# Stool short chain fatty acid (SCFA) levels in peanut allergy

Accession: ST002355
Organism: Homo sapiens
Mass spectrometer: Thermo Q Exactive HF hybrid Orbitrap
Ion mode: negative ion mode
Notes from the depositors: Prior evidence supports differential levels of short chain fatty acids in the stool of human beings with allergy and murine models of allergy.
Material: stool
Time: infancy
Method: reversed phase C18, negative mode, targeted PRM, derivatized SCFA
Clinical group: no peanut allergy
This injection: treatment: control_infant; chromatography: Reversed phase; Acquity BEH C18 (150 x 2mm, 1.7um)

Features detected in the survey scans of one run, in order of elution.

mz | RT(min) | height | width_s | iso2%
255.822 | 4.12 | 2.5e4 | 14 | -
309.880 | 4.12 | 2.4e4 | 35 | -
190.888 | 4.12 | 2.1e4 | 7 | -
269.906 | 4.12 | 1.9e4 | 28 | -
229.874 | 4.12 | 1.8e4 | 18 | -
252.884 | 4.12 | 1.4e4 | 12 | -
187.888 | 4.12 | 1.1e4 | 25 | -
392.781 | 4.12 | 9.8e3 | 67 | -
226.898 | 4.12 | 9.3e3 | 4 | -
166.014 | 4.12 | 7.8e3 | 3 | -
295.906 | 4.12 | 1.4e4 | 17 | -
363.893 | 4.12 | 1.0e4 | 3 | -
216.869 | 4.12 | 1.0e4 | 6 | -
437.831 | 4.12 | 6.3e3 | 2 | -
279.955 | 4.13 | 2.0e4 | 52 | -
219.845 | 4.13 | 9.5e3 | 10 | -
287.913 | 4.13 | 8.3e3 | 5 | -
288.915 | 4.13 | 6.8e3 | 2 | -
355.856 | 4.13 | 8.6e3 | 5 | -
185.118 | 4.13 | 8.5e3 | 4 | -
377.868 | 4.13 | 8.3e3 | 23 | -
388.801 | 4.13 | 6.4e3 | 1 | -
255.951 | 4.14 | 2.1e4 | 64 | -
325.863 | 4.14 | 8.7e3 | 2 | -
300.932 | 4.14 | 6.5e3 | 3 | -
283.914 | 4.14 | 2.6e4 | 77 | -
405.877 | 4.14 | 2.0e4 | 23 | -
223.902 | 4.14 | 1.9e4 | 2 | -
213.887 | 4.14 | 9.7e3 | 22 | -
316.897 | 4.14 | 7.8e3 | 2 | -
305.918 | 4.14 | 2.1e4 | 92 | -
282.950 | 4.14 | 1.7e4 | 17 | -
215.905 | 4.14 | 9.8e3 | 12 | -
261.914 | 4.14 | 9.8e3 | 7 | -
167.836 | 4.14 | 8.3e3 | 7 | -
228.994 | 4.14 | 8.0e3 | 3 | -
254.927 | 4.14 | 7.6e3 | 3 | -
367.816 | 4.14 | 6.2e3 | 2 | -
277.877 | 4.15 | 2.0e4 | 15 | -
193.926 | 4.15 | 2.0e4 | 16 | -
482.812 | 4.15 | 1.8e4 | 8 | -
343.867 | 4.15 | 1.8e4 | 40 | -
365.890 | 4.15 | 1.7e4 | 3 | -
267.887 | 4.15 | 1.2e4 | 32 | -
199.939 | 4.15 | 1.1e4 | 29 | -
310.858 | 4.15 | 8.0e3 | 2 | -
201.895 | 4.15 | 6.8e3 | 5 | -
489.872 | 4.15 | 6.3e3 | 2 | -
363.894 | 4.16 | 9.4e3 | 6 | -
451.809 | 4.16 | 7.5e3 | 3 | -
489.831 | 4.16 | 1.1e4 | 22 | -
259.910 | 4.17 | 2.7e4 | 94 | -
361.873 | 4.17 | 2.6e4 | 98 | -
366.888 | 4.17 | 1.0e4 | 15 | -
250.965 | 4.17 | 9.1e3 | 4 | -
460.858 | 4.17 | 9.0e3 | 5 | -
210.930 | 4.17 | 8.3e3 | 4 | -
317.952 | 4.17 | 7.6e3 | 4 | -
249.919 | 4.17 | 1.5e4 | 18 | -
259.920 | 4.17 | 1.4e4 | 10 | -
417.926 | 4.17 | 9.8e3 | 4 | -
404.847 | 4.17 | 7.6e3 | 3 | -
326.880 | 4.17 | 7.3e3 | 3 | -
169.907 | 4.17 | 6.8e3 | 2 | -
411.894 | 4.18 | 1.8e4 | 22 | -
223.902 | 4.18 | 1.4e4 | 3 | -
151.039 | 4.18 | 1.1e4 | 31 | -
162.933 | 4.18 | 1.0e4 | 5 | -
199.097 | 4.18 | 7.8e3 | 4 | -
235.991 | 4.18 | 2.5e4 | 10 | -
207.984 | 4.18 | 1.7e4 | 9 | -
190.975 | 4.18 | 1.0e4 | 9 | -
363.870 | 4.18 | 1.0e4 | 59 | -
495.847 | 4.18 | 9.7e3 | 17 | -
164.035 | 4.18 | 8.1e3 | 11 | -
195.907 | 4.18 | 7.9e3 | 12 | -
189.053 | 4.18 | 7.6e3 | 3 | -
316.907 | 4.18 | 6.5e3 | 2 | -
379.922 | 4.18 | 5.9e3 | 2 | -
443.866 | 4.18 | 2.2e4 | 174 | -
309.895 | 4.18 | 8.6e3 | 2 | -
232.998 | 4.19 | 9.2e3 | 7 | -
323.901 | 4.19 | 1.7e4 | 34 | -
323.111 | 4.19 | 1.7e4 | 4 | -
209.929 | 4.19 | 9.6e3 | 7 | -
259.816 | 4.19 | 7.9e3 | 3 | -
266.910 | 4.19 | 7.2e3 | 3 | -
207.879 | 4.20 | 1.3e4 | 4 | -
377.858 | 4.20 | 9.6e3 | 69 | -
203.844 | 4.20 | 9.0e3 | 15 | -
166.013 | 4.20 | 8.3e3 | 4 | -
216.870 | 4.20 | 6.9e3 | 2 | -
174.916 | 4.21 | 1.8e4 | 5 | -
276.923 | 4.21 | 1.3e4 | 26 | -
180.931 | 4.21 | 8.0e3 | 4 | -
353.857 | 4.21 | 1.2e4 | 5 | -
359.853 | 4.21 | 8.6e3 | 13 | -
355.894 | 4.21 | 8.4e3 | 9 | -
195.927 | 4.21 | 7.9e3 | 8 | -
180.912 | 4.21 | 6.6e3 | 2 | -
391.889 | 4.21 | 6.6e3 | 3 | -
242.900 | 4.21 | 6.3e3 | 2 | -
234.762 | 4.22 | 1.9e4 | 15 | -
388.892 | 4.22 | 1.3e4 | 27 | -
357.839 | 4.22 | 8.7e3 | 6 | -
182.988 | 4.22 | 8.3e3 | 5 | -
310.858 | 4.22 | 8.0e3 | 6 | -
373.849 | 4.22 | 7.9e3 | 11 | -
350.924 | 4.22 | 7.9e3 | 1 | -
319.889 | 4.22 | 7.8e3 | 3 | -
232.987 | 4.23 | 7.9e3 | 14 | -
486.834 | 4.23 | 6.7e3 | 6 | -
374.907 | 4.23 | 6.6e3 | 3 | -
230.766 | 4.23 | 2.1e4 | 14 | -
303.950 | 4.23 | 1.3e4 | 26 | -
223.902 | 4.23 | 1.2e4 | 5 | -
168.905 | 4.23 | 9.1e3 | 6 | -
363.889 | 4.23 | 7.8e3 | 5 | -
259.916 | 4.23 | 5.7e3 | 2 | -
232.764 | 4.24 | 2.5e4 | 19 | -
166.926 | 4.24 | 1.7e4 | 11 | -
316.907 | 4.24 | 9.1e3 | 14 | -
282.880 | 4.24 | 9.1e3 | 32 | -
228.994 | 4.24 | 8.8e3 | 4 | -
395.909 | 4.24 | 7.6e3 | 3 | -
221.842 | 4.24 | 6.7e3 | 3 | -
320.871 | 4.24 | 6.3e3 | 3 | -
243.011 | 4.24 | 6.2e3 | 5 | -
174.997 | 4.24 | 2.2e4 | 10 | -
181.016 | 4.24 | 1.1e4 | 19 | -
254.942 | 4.24 | 7.5e3 | 4 | -
167.071 | 4.24 | 6.2e3 | 2 | -
239.015 | 4.24 | 8.5e3 | 3 | -
322.905 | 4.25 | 9.6e3 | 2 | -
489.872 | 4.25 | 7.9e3 | 3 | -
297.925 | 4.25 | 6.1e3 | 2 | -
155.034 | 4.25 | 6.1e3 | 2 | -
328.895 | 4.25 | 1.4e4 | 35 | -
425.132 | 4.25 | 7.7e3 | 2 | -
185.118 | 4.26 | 9.3e3 | 7 | -
288.937 | 4.26 | 7.5e3 | 4 | -
294.886 | 4.26 | 7.1e3 | 1 | -
152.046 | 4.26 | 5.9e3 | 2 | -
192.971 | 4.26 | 1.0e4 | 10 | -
189.858 | 4.26 | 8.6e3 | 4 | -
379.922 | 4.26 | 7.4e3 | 4 | -
232.939 | 4.26 | 6.2e3 | 1 | -
254.078 | 4.27 | 2.2e4 | 5 | -
354.896 | 4.27 | 8.0e3 | 10 | -
199.097 | 4.27 | 7.9e3 | 11 | -
309.895 | 4.27 | 7.0e3 | 6 | -
266.873 | 4.27 | 7.5e3 | 4 | -
180.912 | 4.27 | 7.2e3 | 2 | -
199.899 | 4.27 | 2.4e4 | 3 | -
235.862 | 4.27 | 2.3e4 | 4 | -
353.857 | 4.27 | 9.6e3 | 3 | -
166.013 | 4.27 | 8.6e3 | 2 | -
267.953 | 4.27 | 7.5e3 | 1 | -
226.871 | 4.27 | 6.6e3 | 5 | -
286.901 | 4.27 | 5.6e3 | 2 | -
174.914 | 4.28 | 2.3e4 | 4 | -
168.905 | 4.28 | 1.1e4 | 5 | -
190.881 | 4.28 | 8.3e3 | 14 | -
183.027 | 4.28 | 7.8e3 | 5 | -
435.895 | 4.28 | 6.3e3 | 2 | -
169.011 | 4.28 | 6.3e3 | 4 | -
387.835 | 4.28 | 7.3e3 | 4 | -
156.915 | 4.28 | 6.6e3 | 6 | -
309.982 | 4.28 | 6.1e3 | 3 | -
196.947 | 4.29 | 1.1e4 | 12 | -
180.812 | 4.29 | 9.5e3 | 7 | -
384.863 | 4.29 | 9.0e3 | 2 | -
166.943 | 4.29 | 6.9e3 | 2 | -
166.014 | 4.29 | 5.9e3 | 2 | -
235.962 | 4.29 | 1.9e4 | 30 | -
166.926 | 4.29 | 1.7e4 | 2 | -
161.893 | 4.29 | 8.5e3 | 3 | -
394.842 | 4.29 | 8.3e3 | 2 | -
237.888 | 4.29 | 7.1e3 | 4 | -
162.933 | 4.29 | 6.2e3 | 2 | -
242.877 | 4.29 | 5.6e3 | 2 | -
277.915 | 4.30 | 2.0e4 | 99 | -
437.849 | 4.30 | 1.7e4 | 36 | -
167.071 | 4.30 | 7.0e3 | 3 | -
344.867 | 4.30 | 6.5e3 | 3 | -
201.895 | 4.30 | 5.9e3 | 2 | -
365.890 | 4.30 | 1.3e4 | 5 | -
415.867 | 4.30 | 1.1e4 | 44 | -
183.913 | 4.30 | 8.8e3 | 29 | -
165.019 | 4.30 | 7.4e3 | 2 | -
180.041 | 4.30 | 7.3e3 | 8 | -
322.905 | 4.30 | 7.0e3 | 2 | -
250.916 | 4.30 | 6.2e3 | 3 | -
254.927 | 4.31 | 8.2e3 | 13 | -
239.015 | 4.31 | 8.2e3 | 10 | -
237.908 | 4.31 | 7.1e3 | 10 | -
395.909 | 4.31 | 6.5e3 | 4 | -
345.865 | 4.31 | 6.1e3 | 2 | -
223.902 | 4.31 | 1.2e4 | 3 | -
280.820 | 4.31 | 7.6e3 | 2 | -
354.859 | 4.31 | 6.1e3 | 2 | -
301.031 | 4.31 | 7.5e3 | 5 | -
254.942 | 4.31 | 6.8e3 | 2 | -
182.988 | 4.32 | 7.3e3 | 2 | -
160.962 | 4.32 | 6.5e3 | 4 | -
235.991 | 4.33 | 2.4e4 | 4 | -
174.997 | 4.33 | 2.2e4 | 4 | -
207.984 | 4.33 | 1.4e4 | 11 | -
281.090 | 4.33 | 9.9e3 | 4 | -
232.939 | 4.33 | 6.9e3 | 2 | -
337.895 | 4.33 | 6.3e3 | 3 | -
322.864 | 4.33 | 5.3e3 | 2 | -
396.882 | 4.33 | 7.0e3 | 12 | -
318.891 | 4.33 | 6.3e3 | 2 | -
201.895 | 4.33 | 5.9e3 | 3 | -
183.027 | 4.33 | 5.9e3 | 3 | -
198.922 | 4.34 | 9.0e3 | 13 | -
302.943 | 4.34 | 8.2e3 | 2 | -
324.943 | 4.34 | 7.4e3 | 5 | -
308.917 | 4.34 | 6.1e3 | 5 | -
155.034 | 4.34 | 6.0e3 | 3 | -
284.955 | 4.34 | 8.7e3 | 25 | -
166.013 | 4.34 | 6.9e3 | 3 | -
174.002 | 4.34 | 6.7e3 | 2 | -
171.940 | 4.34 | 6.3e3 | 2 | -
194.933 | 4.34 | 6.2e3 | 2 | -
242.877 | 4.34 | 4.8e3 | 1 | -
235.863 | 4.35 | 2.1e4 | 2 | -
174.915 | 4.35 | 2.0e4 | 2 | -
353.857 | 4.35 | 8.4e3 | 4 | -
154.923 | 4.35 | 6.5e3 | 7 | -
319.889 | 4.35 | 5.7e3 | 2 | -
242.900 | 4.35 | 7.5e3 | 12 | -
215.926 | 4.35 | 5.9e3 | 2 | -
216.966 | 4.35 | 1.7e4 | 57 | -
169.011 | 4.35 | 8.3e3 | 9 | -
219.845 | 4.35 | 7.4e3 | 3 | -
202.961 | 4.35 | 7.2e3 | 9 | -
309.982 | 4.36 | 8.5e3 | 3 | -
475.861 | 4.36 | 7.1e3 | 3 | -
240.925 | 4.36 | 5.2e3 | 2 | -
172.982 | 4.36 | 1.8e4 | 41 | -
332.923 | 4.36 | 8.2e3 | 4 | -
404.847 | 4.36 | 8.1e3 | 4 | -
322.905 | 4.36 | 7.0e3 | 1 | -
168.905 | 4.37 | 1.0e4 | 3 | -
190.975 | 4.37 | 9.8e3 | 9 | -
168.836 | 4.37 | 6.9e3 | 5 | -
181.917 | 4.37 | 6.8e3 | 7 | -
310.888 | 4.37 | 6.5e3 | 1 | -
310.858 | 4.37 | 8.6e3 | 8 | -
154.898 | 4.37 | 7.3e3 | 5 | -
340.855 | 4.37 | 6.8e3 | 3 | -
166.926 | 4.38 | 2.3e4 | 14 | -
174.933 | 4.38 | 1.1e4 | 39 | -
178.994 | 4.38 | 9.2e3 | 20 | -
226.901 | 4.38 | 8.7e3 | 9 | -
250.916 | 4.38 | 7.7e3 | 4 | -
266.910 | 4.38 | 7.3e3 | 7 | -
261.914 | 4.38 | 5.1e3 | 3 | -
199.899 | 4.39 | 2.2e4 | 5 | -
369.906 | 4.39 | 2.0e4 | 105 | -
339.885 | 4.39 | 1.7e4 | 36 | -
322.116 | 4.39 | 8.5e3 | 4 | -
224.913 | 4.39 | 1.7e4 | 55 | -
168.905 | 4.39 | 1.1e4 | 2 | -
254.942 | 4.39 | 7.1e3 | 2 | -
337.895 | 4.39 | 6.5e3 | 4 | -
234.955 | 4.39 | 5.8e3 | 4 | -
164.035 | 4.40 | 7.4e3 | 8 | -
489.872 | 4.40 | 5.1e3 | 3 | -
353.857 | 4.40 | 9.8e3 | 4 | -
226.911 | 4.40 | 8.0e3 | 5 | -
281.855 | 4.40 | 6.4e3 | 10 | -
235.990 | 4.41 | 2.4e4 | 7 | -
174.997 | 4.41 | 2.3e4 | 7 | -
379.923 | 4.41 | 6.8e3 | 4 | -
243.011 | 4.41 | 5.9e3 | 4 | -
154.927 | 4.41 | 1.2e4 | 60 | -
162.982 | 4.41 | 8.8e3 | 38 | -
232.939 | 4.41 | 8.6e3 | 7 | -
198.885 | 4.41 | 7.3e3 | 5 | -
209.929 | 4.41 | 6.3e3 | 2 | -
211.914 | 4.41 | 5.9e3 | 1 | -
223.902 | 4.42 | 1.4e4 | 48 | -
182.988 | 4.42 | 7.4e3 | 18 | -
195.907 | 4.42 | 7.3e3 | 6 | -
237.888 | 4.42 | 7.3e3 | 3 | -
161.893 | 4.42 | 7.2e3 | 8 | -
248.910 | 4.42 | 6.9e3 | 5 | -
208.073 | 4.42 | 6.2e3 | 6 | -
339.912 | 4.42 | 1.2e4 | 3 | -
369.922 | 4.42 | 1.0e4 | 32 | -
391.889 | 4.42 | 9.6e3 | 60 | -
287.913 | 4.42 | 7.5e3 | 2 | -
156.915 | 4.42 | 6.1e3 | 6 | -
316.897 | 4.42 | 1.1e4 | 41 | -
162.933 | 4.42 | 7.5e3 | 6 | -
192.971 | 4.42 | 7.3e3 | 9 | -
387.834 | 4.42 | 5.5e3 | 2 | -
288.937 | 4.43 | 8.0e3 | 10 | -
353.857 | 4.43 | 7.3e3 | 2 | -
237.925 | 4.43 | 1.2e4 | 44 | -
213.887 | 4.43 | 7.2e3 | 3 | -
324.943 | 4.43 | 6.7e3 | 4 | -
359.853 | 4.43 | 5.9e3 | 3 | -
155.993 | 4.43 | 5.6e3 | 1 | -
277.937 | 4.44 | 1.3e4 | 35 | -
311.108 | 4.44 | 9.6e3 | 4 | -
354.958 | 4.44 | 8.5e3 | 58 | -
185.043 | 4.44 | 8.2e3 | 18 | -
203.844 | 4.44 | 7.9e3 | 3 | -
197.808 | 4.44 | 7.5e3 | 5 | -
218.947 | 4.44 | 7.0e3 | 6 | -
159.859 | 4.44 | 6.9e3 | 3 | -
237.908 | 4.44 | 6.3e3 | 3 | -
183.926 | 4.44 | 6.0e3 | 3 | -
183.027 | 4.44 | 5.9e3 | 3 | -
354.858 | 4.44 | 5.6e3 | 2 | -
286.970 | 4.44 | 2.3e4 | 54 | -
290.972 | 4.44 | 9.2e3 | 16 | -
287.919 | 4.44 | 7.1e3 | 6 | -
215.905 | 4.45 | 5.5e3 | 2 | -
181.947 | 4.45 | 8.1e3 | 24 | -
302.943 | 4.45 | 6.8e3 | 4 | -
345.865 | 4.45 | 6.1e3 | 3 | -
242.876 | 4.45 | 5.3e3 | 2 | -
235.861 | 4.46 | 2.4e4 | 4 | -
174.914 | 4.46 | 2.3e4 | 4 | -
363.889 | 4.46 | 9.5e3 | 30 | -
254.927 | 4.46 | 7.8e3 | 15 | -
325.863 | 4.46 | 7.6e3 | 8 | -
437.815 | 4.46 | 7.5e3 | 35 | -
175.941 | 4.46 | 6.2e3 | 2 | -
172.830 | 4.46 | 5.3e3 | 3 | -
181.926 | 4.46 | 1.4e4 | 58 | -
207.878 | 4.46 | 1.2e4 | 10 | -
168.905 | 4.46 | 1.2e4 | 4 | -
184.889 | 4.46 | 8.7e3 | 43 | -
180.041 | 4.46 | 7.1e3 | 3 | -
185.118 | 4.46 | 6.8e3 | 11 | -
171.986 | 4.46 | 6.6e3 | 4 | -
256.937 | 4.46 | 6.5e3 | 4 | -
495.847 | 4.46 | 1.0e4 | 55 | -
180.812 | 4.46 | 9.4e3 | 12 | -
189.053 | 4.46 | 8.4e3 | 26 | -
404.847 | 4.46 | 6.6e3 | 5 | -
278.971 | 4.46 | 5.9e3 | 2 | -
166.013 | 4.47 | 7.7e3 | 7 | -
489.872 | 4.47 | 5.2e3 | 2 | -
165.019 | 4.48 | 7.3e3 | 15 | -
230.977 | 4.48 | 6.1e3 | 6 | -
243.011 | 4.48 | 5.6e3 | 3 | -
215.010 | 4.48 | 2.7e4 | 2 | -
207.984 | 4.48 | 1.1e4 | 6 | -
168.836 | 4.48 | 5.7e3 | 6 | -
235.990 | 4.49 | 2.4e4 | 5 | -
181.016 | 4.49 | 1.1e4 | 5 | -
190.975 | 4.49 | 9.1e3 | 3 | -
344.980 | 4.49 | 8.7e3 | 24 | -
244.940 | 4.49 | 7.5e3 | 47 | -
289.891 | 4.49 | 6.9e3 | 3 | -
484.206 | 4.49 | 6.7e3 | 3 | -
155.034 | 4.49 | 6.7e3 | 14 | -
306.859 | 4.49 | 6.5e3 | 2 | -
327.907 | 4.49 | 5.9e3 | 2 | -
434.875 | 4.49 | 5.4e3 | 2 | -
174.997 | 4.49 | 2.2e4 | 5 | -
219.931 | 4.49 | 2.0e4 | 37 | -
246.887 | 4.49 | 5.2e3 | 3 | -
187.133 | 4.49 | 5.2e3 | 2 | -
293.885 | 4.50 | 2.6e4 | 87 | -
204.966 | 4.50 | 1.8e4 | 70 | -
185.006 | 4.50 | 1.3e4 | 45 | -
210.983 | 4.50 | 1.3e4 | 81 | -
289.024 | 4.50 | 1.3e4 | 4 | -
226.871 | 4.50 | 1.1e4 | 20 | -
378.846 | 4.50 | 6.6e3 | 3 | -
389.893 | 4.50 | 6.5e3 | 2 | -
417.926 | 4.50 | 5.1e3 | 2 | -
301.935 | 4.50 | 2.0e4 | 41 | -
199.899 | 4.50 | 1.9e4 | 6 | -
188.949 | 4.50 | 1.5e4 | 24 | -
283.930 | 4.50 | 1.1e4 | 44 | -
210.884 | 4.50 | 1.0e4 | 57 | -
164.895 | 4.50 | 6.9e3 | 5 | -
203.844 | 4.50 | 6.6e3 | 3 | -
210.929 | 4.50 | 6.5e3 | 2 | -
197.808 | 4.50 | 5.9e3 | 3 | -
189.889 | 4.50 | 5.0e3 | 2 | -
168.905 | 4.50 | 1.2e4 | 2 | -
296.108 | 4.50 | 1.1e4 | 4 | -
232.998 | 4.50 | 9.6e3 | 53 | -
159.859 | 4.50 | 6.7e3 | 4 | -
215.905 | 4.50 | 6.1e3 | 1 | -
363.876 | 4.51 | 7.1e3 | 8 | -
223.918 | 4.51 | 6.2e3 | 5 | -
234.955 | 4.51 | 5.8e3 | 6 | -
314.896 | 4.51 | 6.1e3 | 2 | -
201.895 | 4.51 | 4.9e3 | 3 | -
